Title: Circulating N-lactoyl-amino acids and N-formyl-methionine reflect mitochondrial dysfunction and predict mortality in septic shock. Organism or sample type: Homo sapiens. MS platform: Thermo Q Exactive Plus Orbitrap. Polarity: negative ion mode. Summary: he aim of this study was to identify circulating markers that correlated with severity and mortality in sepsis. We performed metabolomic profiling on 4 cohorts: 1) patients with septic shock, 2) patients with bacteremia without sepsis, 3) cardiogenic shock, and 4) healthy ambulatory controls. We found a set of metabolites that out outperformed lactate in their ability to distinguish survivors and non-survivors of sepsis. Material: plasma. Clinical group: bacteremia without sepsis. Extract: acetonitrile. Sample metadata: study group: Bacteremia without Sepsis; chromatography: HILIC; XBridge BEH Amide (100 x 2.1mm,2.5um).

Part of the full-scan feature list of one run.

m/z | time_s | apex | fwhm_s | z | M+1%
103.957 | 174 | 3.9e4 | 51 | - | -
184.986 | 174 | 3.7e4 | 23 | - | -
349.091 | 174 | 3.1e4 | 8 | - | -
155.007 | 174 | 2.7e4 | 23 | - | -
128.035 | 175 | 2.9e5 | 28 | - | -
87.012 | 175 | 1.7e5 | 11 | - | -
146.966 | 175 | 1.3e5 | 23 | - | -
87.013 | 175 | 5.4e4 | 13 | - | -
130.041 | 175 | 3.7e4 | 26 | - | -
171.986 | 175 | 3.5e4 | 18 | - | -
225.009 | 175 | 3.4e4 | 20 | - | -
220.887 | 175 | 3.2e4 | 23 | - | -
166.949 | 175 | 2.6e4 | 20 | - | -
154.996 | 175 | 2.6e4 | 23 | - | -
309.102 | 176 | 3.5e5 | 13 | - | -
300.040 | 176 | 7.1e4 | 40 | - | -
148.983 | 176 | 6.5e4 | 29 | - | -
147.977 | 176 | 4.9e4 | 20 | - | -
90.048 | 176 | 4.8e4 | 8 | - | -
178.062 | 176 | 3.0e4 | 15 | - | -
288.049 | 176 | 2.8e4 | 13 | - | -
186.041 | 177 | 1.3e5 | 16 | - | -
125.024 | 177 | 7.2e4 | 28 | - | -
263.029 | 177 | 5.9e4 | 16 | - | -
91.040 | 177 | 3.6e4 | 9 | - | -
260.054 | 177 | 3.5e4 | 15 | - | -
398.124 | 177 | 3.2e4 | 16 | - | -
448.281 | 177 | 3.0e4 | 19 | - | -
133.051 | 179 | 4.4e5 | 26 | 1 | 8
151.061 | 179 | 3.6e5 | 10 | - | -
151.993 | 179 | 3.7e4 | 30 | - | -
640.334 | 179 | 2.8e4 | 8 | - | -
284.089 | 180 | 1.4e5 | 11 | - | -
84.029 | 180 | 4.9e4 | 28 | - | -
533.285 | 180 | 4.7e4 | 20 | - | -
507.269 | 180 | 3.8e4 | 26 | - | -
343.077 | 180 | 3.2e4 | 15 | - | -
141.023 | 180 | 2.5e4 | 23 | - | -
228.932 | 180 | 2.5e4 | 16 | - | -
161.046 | 181 | 2.5e5 | 43 | - | -
147.066 | 181 | 1.3e5 | 16 | - | -
134.047 | 181 | 6.2e4 | 27 | - | -
317.066 | 181 | 6.1e4 | 10 | - | -
137.024 | 181 | 4.7e4 | 23 | - | -
143.021 | 181 | 3.8e4 | 28 | - | -
178.062 | 181 | 2.6e4 | 6 | - | -
240.036 | 182 | 4.7e4 | 8 | - | -
341.111 | 182 | 4.5e4 | 10 | - | -
120.057 | 182 | 3.7e4 | 35 | - | -
356.099 | 182 | 2.8e4 | 9 | - | -
152.047 | 182 | 2.7e4 | 15 | - | -
216.034 | 184 | 8.1e4 | 10 | - | -
200.033 | 184 | 7.8e4 | 16 | - | -
142.992 | 184 | 4.5e4 | 28 | - | -
286.974 | 184 | 3.3e4 | 14 | - | -
213.997 | 184 | 2.8e4 | 10 | - | -
159.103 | 185 | 7.2e5 | 19 | 1 | 8
177.041 | 185 | 5.4e5 | 13 | - | -
181.009 | 185 | 1.2e5 | 10 | - | -
213.002 | 185 | 8.8e4 | 10 | - | -
182.989 | 185 | 6.8e4 | 11 | - | -
275.997 | 185 | 6.4e4 | 11 | - | -
222.937 | 185 | 5.8e4 | 13 | - | -
479.154 | 185 | 5.3e4 | 10 | - | -
101.981 | 185 | 4.6e4 | 21 | - | -
223.020 | 185 | 4.1e4 | 14 | - | -
122.968 | 185 | 3.7e4 | 9 | - | -
135.012 | 185 | 3.6e4 | 8 | - | -
134.973 | 185 | 3.4e4 | 13 | - | -
183.987 | 185 | 3.0e4 | 11 | - | -
143.991 | 185 | 2.6e4 | 13 | - | -
156.965 | 185 | 2.6e4 | 9 | - | -
124.002 | 186 | 2.6e5 | 26 | - | -
97.041 | 186 | 2.2e5 | 111 | - | -
221.067 | 186 | 1.3e5 | 10 | - | -
74.962 | 186 | 7.3e4 | 10 | - | -
91.020 | 186 | 3.0e4 | 15 | - | -
99.958 | 186 | 2.7e4 | 11 | - | -
435.090 | 188 | 1.8e5 | 5 | - | -
297.051 | 188 | 4.2e4 | 20 | - | -
104.026 | 188 | 3.3e4 | 86 | - | -
119.947 | 189 | 2.5e5 | 6 | - | -
455.110 | 189 | 1.3e5 | 7 | - | -
383.047 | 189 | 1.2e5 | 5 | - | -
125.900 | 189 | 1.0e5 | 20 | - | -
303.083 | 189 | 9.8e4 | 12 | - | -
407.281 | 189 | 8.5e4 | 12 | - | -
121.944 | 189 | 6.7e4 | 5 | - | -
278.989 | 189 | 5.8e4 | 9 | - | -
127.004 | 189 | 2.8e4 | 18 | - | -
286.925 | 190 | 2.3e5 | 6 | - | -
269.151 | 190 | 2.1e5 | 6 | - | -
197.808 | 190 | 2.0e5 | 17 | - | -
171.832 | 190 | 1.9e5 | 14 | - | -
195.811 | 190 | 1.8e5 | 17 | - | -
201.027 | 190 | 1.7e5 | 8 | - | -
160.868 | 190 | 1.5e5 | 12 | - | -
92.026 | 190 | 1.2e5 | 43 | - | -
115.015 | 190 | 1.1e5 | 14 | - | -
224.819 | 190 | 1.0e5 | 11 | - | -
202.072 | 190 | 1.0e5 | 11 | - | -
199.805 | 190 | 9.6e4 | 19 | - | -
250.949 | 190 | 8.9e4 | 6 | - | -
195.087 | 190 | 8.8e4 | 9 | - | -
162.866 | 190 | 7.2e4 | 14 | - | -
186.056 | 190 | 6.2e4 | 9 | - | -
290.919 | 190 | 5.8e4 | 6 | - | -
132.020 | 190 | 4.9e4 | 68 | - | -
191.032 | 190 | 4.5e4 | 11 | - | -
152.035 | 190 | 3.6e4 | 7 | - | -
118.005 | 190 | 3.5e4 | 38 | - | -
71.014 | 191 | 5.6e5 | 6 | - | -
484.284 | 191 | 5.5e5 | 9 | 1 | 34
306.056 | 191 | 4.7e5 | 10 | 1 | 15
154.881 | 191 | 3.0e5 | 11 | - | -
197.068 | 191 | 2.9e5 | 11 | - | -
147.030 | 191 | 2.8e5 | 12 | - | -
171.008 | 191 | 2.5e5 | 7 | - | -
170.997 | 191 | 2.4e5 | 11 | - | -
342.032 | 191 | 2.3e5 | 7 | - | -
158.871 | 191 | 2.2e5 | 12 | - | -
337.041 | 191 | 2.1e5 | 7 | - | -
581.241 | 191 | 1.8e5 | 8 | 1 | 34
288.922 | 191 | 1.7e5 | 7 | - | -
166.860 | 191 | 1.4e5 | 9 | - | -
125.900 | 191 | 1.3e5 | 13 | - | -
412.055 | 191 | 1.3e5 | 11 | - | -
158.021 | 191 | 1.2e5 | 12 | - | -
191.027 | 191 | 1.2e5 | 12 | - | -
191.029 | 191 | 1.1e5 | 13 | - | -
328.162 | 191 | 9.9e4 | 6 | - | -
443.075 | 191 | 9.9e4 | 6 | - | -
211.098 | 191 | 9.2e4 | 7 | - | -
128.999 | 191 | 8.0e4 | 7 | - | -
503.117 | 191 | 7.9e4 | 8 | - | -
402.689 | 191 | 7.7e4 | 11 | - | -
400.692 | 191 | 7.2e4 | 11 | - | -
200.986 | 191 | 6.6e4 | 15 | - | -
199.011 | 191 | 5.8e4 | 8 | - | -
214.837 | 191 | 5.7e4 | 11 | - | -
346.728 | 191 | 4.9e4 | 9 | - | -
135.971 | 191 | 4.9e4 | 79 | - | -
259.040 | 191 | 4.5e4 | 8 | - | -
173.829 | 191 | 4.5e4 | 14 | - | -
509.276 | 191 | 3.4e4 | 7 | - | -
188.035 | 192 | 6.3e5 | 8 | 1 | 17
270.798 | 192 | 5.2e5 | 11 | - | -
266.804 | 192 | 4.9e5 | 11 | - | -
123.902 | 192 | 4.5e5 | 19 | - | -
315.042 | 192 | 4.4e5 | 14 | 1 | 10
169.834 | 192 | 4.0e5 | 13 | - | -
293.997 | 192 | 3.4e5 | 8 | - | -
212.839 | 192 | 2.7e5 | 11 | - | -
374.082 | 192 | 2.7e5 | 11 | - | -
284.775 | 192 | 2.7e5 | 11 | - | -
328.757 | 192 | 2.3e5 | 9 | - | -
280.036 | 192 | 2.2e5 | 8 | - | -
261.008 | 192 | 2.0e5 | 14 | - | -
343.995 | 192 | 1.7e5 | 12 | - | -
371.105 | 192 | 1.7e5 | 14 | - | -
272.795 | 192 | 1.7e5 | 11 | - | -
144.045 | 192 | 1.6e5 | 8 | - | -
275.036 | 192 | 1.4e5 | 13 | - | -
159.030 | 192 | 1.4e5 | 27 | - | -
324.762 | 192 | 1.4e5 | 9 | - | -
398.105 | 192 | 1.3e5 | 12 | - | -
137.892 | 192 | 1.2e5 | 17 | - | -
344.730 | 192 | 1.2e5 | 11 | - | -
291.075 | 192 | 1.2e5 | 8 | - | -
271.041 | 192 | 1.1e5 | 12 | - | -
386.715 | 192 | 1.0e5 | 11 | - | -
300.068 | 192 | 9.4e4 | 13 | - | -
250.072 | 192 | 9.1e4 | 12 | - | -
194.906 | 192 | 8.3e4 | 23 | - | -
476.183 | 192 | 8.1e4 | 12 | - | -
329.152 | 192 | 8.0e4 | 14 | - | -
444.674 | 192 | 7.8e4 | 9 | - | -
342.078 | 192 | 7.8e4 | 13 | - | -
273.057 | 192 | 7.7e4 | 12 | - | -
200.056 | 192 | 6.8e4 | 8 | - | -
262.060 | 192 | 6.7e4 | 12 | - | -
372.971 | 192 | 6.7e4 | 8 | - | -
127.897 | 192 | 6.6e4 | 17 | - | -
282.033 | 192 | 6.6e4 | 6 | - | -
112.896 | 192 | 6.4e4 | 14 | - | -
460.648 | 192 | 6.2e4 | 9 | - | -
231.028 | 192 | 6.1e4 | 13 | - | -
83.014 | 192 | 6.0e4 | 13 | - | -
388.713 | 192 | 5.8e4 | 11 | - | -
258.992 | 192 | 5.8e4 | 12 | - | -
340.737 | 192 | 5.7e4 | 11 | - | -
313.120 | 192 | 5.5e4 | 14 | - | -
442.142 | 192 | 5.3e4 | 12 | - | -
245.025 | 192 | 5.1e4 | 7 | - | -
112.040 | 192 | 5.0e4 | 50 | - | -
458.651 | 192 | 4.9e4 | 8 | - | -
300.749 | 192 | 4.8e4 | 9 | - | -
373.102 | 192 | 4.8e4 | 14 | - | -
382.721 | 192 | 4.7e4 | 8 | - | -
400.101 | 192 | 4.5e4 | 8 | - | -
576.565 | 192 | 4.3e4 | 8 | - | -
378.122 | 192 | 4.2e4 | 6 | - | -
267.135 | 192 | 4.1e4 | 14 | - | -
302.746 | 192 | 3.9e4 | 7 | - | -
152.884 | 194 | 8.5e5 | 11 | - | -
268.801 | 194 | 7.6e5 | 9 | - | -
111.020 | 194 | 6.7e5 | 9 | - | -
108.902 | 194 | 5.7e5 | 14 | - | -
175.025 | 194 | 5.6e5 | 15 | - | -
210.842 | 194 | 5.2e5 | 11 | - | -
311.071 | 194 | 3.9e5 | 11 | 1 | 14
410.058 | 194 | 3.7e5 | 11 | - | -
208.845 | 194 | 3.7e5 | 11 | - | -
214.028 | 194 | 3.7e5 | 8 | - | -
135.895 | 194 | 3.6e5 | 15 | - | -
167.837 | 194 | 3.5e5 | 14 | - | -
326.760 | 194 | 2.6e5 | 9 | - | -
257.078 | 194 | 2.2e5 | 9 | - | -
282.778 | 194 | 1.8e5 | 11 | - | -
182.028 | 194 | 1.7e5 | 14 | - | -
358.027 | 194 | 1.3e5 | 7 | - | -
197.032 | 194 | 1.3e5 | 8 | - | -
384.718 | 194 | 1.3e5 | 9 | - | -
188.093 | 194 | 1.3e5 | 13 | - | -
226.816 | 194 | 1.2e5 | 11 | - | -
168.858 | 194 | 1.2e5 | 9 | - | -
330.092 | 194 | 1.2e5 | 14 | - | -
110.025 | 194 | 1.2e5 | 11 | - | -
342.734 | 194 | 1.1e5 | 12 | - | -
483.191 | 194 | 1.1e5 | 24 | - | -
322.050 | 194 | 1.1e5 | 7 | - | -
330.754 | 194 | 1.0e5 | 8 | - | -
182.032 | 194 | 1.0e5 | 13 | - | -
239.040 | 194 | 9.6e4 | 6 | - | -
301.051 | 194 | 8.4e4 | 12 | - | -
288.770 | 194 | 8.3e4 | 9 | - | -
281.020 | 194 | 7.1e4 | 6 | - | -
348.086 | 194 | 6.8e4 | 8 | - | -
173.057 | 194 | 6.8e4 | 12 | - | -
277.096 | 194 | 6.6e4 | 9 | - | -
194.015 | 194 | 6.4e4 | 14 | - | -
327.067 | 194 | 6.2e4 | 11 | - | -
518.606 | 194 | 6.0e4 | 8 | - | -
291.084 | 194 | 6.0e4 | 8 | - | -
277.033 | 194 | 5.8e4 | 12 | - | -
335.038 | 194 | 5.7e4 | 6 | - | -
265.070 | 194 | 5.4e4 | 12 | - | -
464.302 | 194 | 5.4e4 | 8 | - | -
80.965 | 194 | 5.3e4 | 11 | - | -
245.139 | 194 | 5.2e4 | 14 | - | -
170.829 | 194 | 5.2e4 | 14 | - | -
281.114 | 194 | 5.2e4 | 7 | - | -
251.004 | 194 | 5.0e4 | 17 | - | -
462.645 | 194 | 4.8e4 | 8 | - | -
293.073 | 194 | 4.6e4 | 8 | - | -
236.057 | 194 | 4.6e4 | 8 | - | -
467.140 | 194 | 4.2e4 | 7 | - | -
252.979 | 194 | 3.3e4 | 13 | - | -
149.045 | 195 | 6.9e5 | 12 | 1 | 6
71.014 | 195 | 6.8e5 | 9 | - | -
496.308 | 195 | 6.3e5 | 11 | 1 | 37
166.835 | 195 | 6.0e5 | 17 | - | -
255.135 | 195 | 4.9e5 | 14 | 1 | 16
99.009 | 195 | 4.9e5 | 14 | - | -
98.967 | 195 | 4.6e5 | 11 | - | -
267.109 | 195 | 4.0e5 | 11 | 1 | 14
110.899 | 195 | 3.8e5 | 13 | - | -
265.061 | 195 | 3.4e5 | 12 | - | -
219.037 | 195 | 2.8e5 | 12 | - | -
134.061 | 195 | 2.7e5 | 8 | - | -
168.832 | 195 | 2.6e5 | 15 | - | -
210.932 | 195 | 2.6e5 | 17 | - | -
443.257 | 195 | 2.2e5 | 19 | 1 | 23
293.176 | 195 | 2.1e5 | 13 | - | -
286.772 | 195 | 1.8e5 | 12 | - | -
216.025 | 195 | 1.5e5 | 6 | - | -
215.033 | 195 | 1.4e5 | 13 | - | -
526.248 | 195 | 1.1e5 | 8 | - | -
193.035 | 195 | 1.1e5 | 14 | - | -
159.845 | 195 | 8.8e4 | 17 | - | -
257.043 | 195 | 8.2e4 | 12 | - | -
442.677 | 195 | 7.6e4 | 9 | - | -
552.130 | 195 | 7.6e4 | 15 | - | -
302.065 | 195 | 7.6e4 | 11 | - | -
199.002 | 195 | 7.4e4 | 14 | - | -
383.013 | 195 | 7.3e4 | 6 | - | -
228.813 | 195 | 6.9e4 | 9 | - | -
207.088 | 195 | 6.8e4 | 18 | - | -
110.036 | 195 | 6.6e4 | 13 | - | -
186.077 | 195 | 6.6e4 | 13 | - | -
186.002 | 195 | 6.3e4 | 9 | - | -
219.024 | 195 | 6.1e4 | 9 | - | -
156.043 | 195 | 5.6e4 | 12 | - | -
165.838 | 195 | 5.2e4 | 13 | - | -
446.671 | 195 | 4.7e4 | 7 | - | -
358.708 | 195 | 4.6e4 | 6 | - | -
303.067 | 195 | 4.6e4 | 9 | - | -
140.035 | 195 | 4.6e4 | 11 | - | -
499.057 | 195 | 4.5e4 | 13 | - | -
202.961 | 195 | 4.3e4 | 14 | - | -
94.922 | 195 | 4.1e4 | 17 | - | -
161.009 | 196 | 7.2e5 | 17 | 1 | 7
162.839 | 196 | 3.5e5 | 30 | - | -
160.842 | 196 | 3.3e5 | 45 | - | -
173.004 | 196 | 3.0e5 | 11 | - | -
190.054 | 196 | 2.8e5 | 12 | - | -
113.049 | 196 | 2.7e5 | 9 | - | -
195.103 | 196 | 2.6e5 | 12 | - | -
261.087 | 196 | 2.4e5 | 8 | - | -
115.004 | 196 | 1.5e5 | 18 | - | -
149.025 | 196 | 1.5e5 | 9 | - | -
217.027 | 196 | 1.4e5 | 11 | - | -
180.067 | 196 | 1.1e5 | 12 | - | -
257.151 | 196 | 9.2e4 | 12 | - | -
262.620 | 196 | 8.2e4 | 18 | - | -
333.041 | 196 | 7.4e4 | 6 | - | -
251.050 | 196 | 7.1e4 | 8 | - | -
220.061 | 196 | 6.8e4 | 14 | - | -
221.053 | 196 | 6.3e4 | 12 | - | -
122.036 | 196 | 5.0e4 | 18 | - | -
404.687 | 196 | 4.9e4 | 7 | - | -
241.030 | 196 | 4.8e4 | 9 | - | -
273.038 | 196 | 4.3e4 | 11 | - | -
156.878 | 196 | 4.0e4 | 8 | - | -
176.039 | 197 | 5.4e5 | 12 | - | -
193.062 | 197 | 4.6e5 | 12 | - | -
220.971 | 197 | 4.0e5 | 15 | - | -
158.939 | 197 | 1.9e5 | 19 | - | -
132.900 | 197 | 1.5e5 | 15 | - | -
296.617 | 197 | 1.3e5 | 11 | - | -
175.001 | 197 | 1.2e5 | 9 | - | -
292.071 | 197 | 1.1e5 | 7 | - | -
184.005 | 197 | 1.1e5 | 9 | - | -
211.061 | 197 | 9.8e4 | 9 | - | -
197.046 | 197 | 9.1e4 | 18 | - | -
249.088 | 197 | 8.7e4 | 9 | - | -
397.178 | 197 | 8.2e4 | 13 | - | -
313.909 | 197 | 6.1e4 | 18 | - | -
400.158 | 197 | 6.0e4 | 13 | - | -
172.098 | 197 | 5.6e4 | 8 | - | -
175.098 | 197 | 5.3e4 | 13 | - | -
92.931 | 197 | 5.3e4 | 11 | - | -
275.982 | 197 | 5.1e4 | 11 | - | -
167.002 | 197 | 4.6e4 | 9 | - | -
167.021 | 197 | 3.8e4 | 13 | - | -
838.670 | 197 | 3.6e4 | 28 | - | -
192.088 | 197 | 3.6e4 | 13 | - | -
303.048 | 197 | 3.3e4 | 9 | - | -
181.000 | 198 | 8.5e5 | 13 | - | -
208.935 | 198 | 6.6e5 | 15 | - | -
276.978 | 198 | 2.2e5 | 17 | - | -
200.034 | 198 | 1.8e5 | 7 | - | -
222.968 | 198 | 1.8e5 | 15 | - | -
166.984 | 198 | 1.1e5 | 18 | - | -
314.905 | 198 | 1.0e5 | 24 | - | -
161.842 | 198 | 9.4e4 | 18 | - | -
209.934 | 198 | 8.0e4 | 14 | - | -
260.044 | 198 | 7.2e4 | 7 | - | -
481.175 | 198 | 6.5e4 | 13 | - | -
151.022 | 198 | 5.2e4 | 6 | - | -
199.007 | 198 | 5.0e4 | 13 | - | -
250.945 | 198 | 3.9e4 | 16 | - | -
132.030 | 198 | 3.6e4 | 7 | - | -
164.058 | 199 | 5.6e5 | 9 | 1 | 7
332.916 | 199 | 2.0e5 | 21 | 1 | 17
278.975 | 199 | 1.0e5 | 14 | - | -
277.090 | 199 | 9.7e4 | 11 | - | -
198.060 | 199 | 8.0e4 | 7 | - | -
216.993 | 199 | 5.9e4 | 15 | - | -
347.038 | 199 | 5.5e4 | 9 | - | -
202.032 | 199 | 5.3e4 | 6 | - | -
277.978 | 199 | 4.6e4 | 11 | - | -
325.004 | 199 | 3.4e4 | 11 | - | -
330.919 | 201 | 4.9e5 | 19 | - | -
346.092 | 201 | 9.0e4 | 10 | - | -
300.968 | 201 | 4.4e4 | 8 | - | -
260.918 | 201 | 3.1e4 | 22 | - | -
434.893 | 201 | 3.1e4 | 15 | - | -
214.997 | 202 | 1.5e5 | 20 | - | -
310.116 | 202 | 7.7e4 | 8 | - | -
172.958 | 202 | 6.5e4 | 33 | - | -
257.925 | 202 | 5.9e4 | 32 | - | -
249.034 | 202 | 5.5e4 | 8 | - | -
367.055 | 202 | 4.9e4 | 8 | - | -
142.999 | 202 | 3.4e4 | 12 | - | -
196.986 | 203 | 3.3e4 | 12 | - | -
276.932 | 204 | 1.1e5 | 33 | - | -
125.900 | 204 | 6.8e4 | 9 | - | -
286.912 | 204 | 4.4e4 | 18 | - | -
245.078 | 205 | 2.8e5 | 10 | 1 | 11
258.921 | 205 | 2.7e5 | 27 | - | -
185.022 | 205 | 2.6e5 | 11 | - | -
279.631 | 205 | 1.1e5 | 7 | 2 | 32
158.119 | 205 | 1.0e5 | 10 | - | -
276.055 | 205 | 6.7e4 | 10 | - | -
385.028 | 205 | 4.5e4 | 6 | - | -
259.921 | 205 | 4.4e4 | 22 | - | -
305.099 | 205 | 3.9e4 | 7 | - | -
114.031 | 207 | 1.0e5 | 10 | - | -
253.019 | 207 | 8.1e4 | 24 | - | -
